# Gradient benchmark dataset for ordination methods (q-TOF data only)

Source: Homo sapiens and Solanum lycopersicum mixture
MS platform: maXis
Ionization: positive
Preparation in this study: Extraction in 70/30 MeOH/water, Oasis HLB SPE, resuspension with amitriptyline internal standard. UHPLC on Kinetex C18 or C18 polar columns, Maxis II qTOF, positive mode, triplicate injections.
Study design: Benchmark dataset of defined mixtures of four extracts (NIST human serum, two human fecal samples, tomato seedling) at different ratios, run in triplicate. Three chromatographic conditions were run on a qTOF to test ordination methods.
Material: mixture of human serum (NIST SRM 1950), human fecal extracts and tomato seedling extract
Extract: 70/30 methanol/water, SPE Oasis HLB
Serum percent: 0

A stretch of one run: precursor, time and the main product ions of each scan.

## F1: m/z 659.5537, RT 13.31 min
95.086 6
97.066 3
107.086 5
123.119 4
135.112 4
149.103 3
175.129 4
195.133 4
221.159 3
225.162 4
243.205 5
248.247 4
275.207 5
323.258 18
357.282 14
358.287 12
359.257 100
360.261 31
361.260 4
599.497 7
657.519 4

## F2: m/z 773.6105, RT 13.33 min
165.092 47
184.074 55
185.134 36
277.214 25
319.222 21
357.286 35
358.287 31
415.281 100
416.290 52
434.285 20
456.267 22
495.351 23
606.419 36
680.469 23
771.542 47

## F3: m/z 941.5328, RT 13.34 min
415.289 9
416.274 5
773.482 6
773.571 100
774.569 57
775.568 17
895.491 7
896.479 8

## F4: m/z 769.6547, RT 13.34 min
142.945 5
177.163 5
184.072 15
195.137 8
324.294 6
339.257 5
339.281 7
357.279 100
358.289 30
359.296 35
360.293 13
361.298 6
377.279 5
433.300 6
468.315 5
600.490 5
715.556 7
767.519 11

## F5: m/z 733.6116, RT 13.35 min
121.101 6
135.115 10
149.132 14
151.108 6
161.136 6
163.149 9
177.164 8
181.121 6
195.138 15
203.180 7
209.156 6
221.155 12
229.193 5
235.167 7
249.183 10
263.202 8
323.272 5
339.268 10
341.282 8
357.279 100
358.279 23
359.293 48

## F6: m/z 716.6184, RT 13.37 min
107.085 6
109.100 8
149.132 10
159.117 6
161.134 5
163.145 6
177.127 9
195.140 5
213.162 7
215.180 6
252.162 7
265.254 6
323.273 37
324.272 6
341.283 58
342.287 14
357.283 20
358.282 5
359.295 5
416.317 100
417.319 35
548.462 6

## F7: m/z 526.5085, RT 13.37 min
224.237 28
225.239 5
236.237 100
237.241 18
254.248 12
255.246 3

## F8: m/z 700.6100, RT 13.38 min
109.104 2
252.268 9
256.261 3
264.268 100
265.271 15
266.274 3
282.279 13
283.286 2
321.236 2
401.268 7
502.495 3
520.517 6
521.521 3
682.570 2
697.512 4

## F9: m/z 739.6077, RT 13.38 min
177.172 33
222.078 33
227.139 34
318.261 34
323.255 83
403.287 43
438.303 51
439.293 47
681.491 71
737.533 100

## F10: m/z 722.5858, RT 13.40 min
93.074 44
148.087 31
148.995 57
149.134 31
165.092 100
177.116 33
337.276 33
454.285 43
465.253 34
597.483 51
666.186 32
720.542 35
720.593 35

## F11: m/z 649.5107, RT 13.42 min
82.065 15
127.114 29
128.032 29
285.188 14
334.242 19
348.245 13
421.267 62
422.270 25
544.446 14
562.444 100
563.452 35
564.448 24
631.472 40
632.463 16
647.432 20

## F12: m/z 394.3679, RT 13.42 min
134.096 100
251.173 28
322.254 99
323.261 41
324.259 45
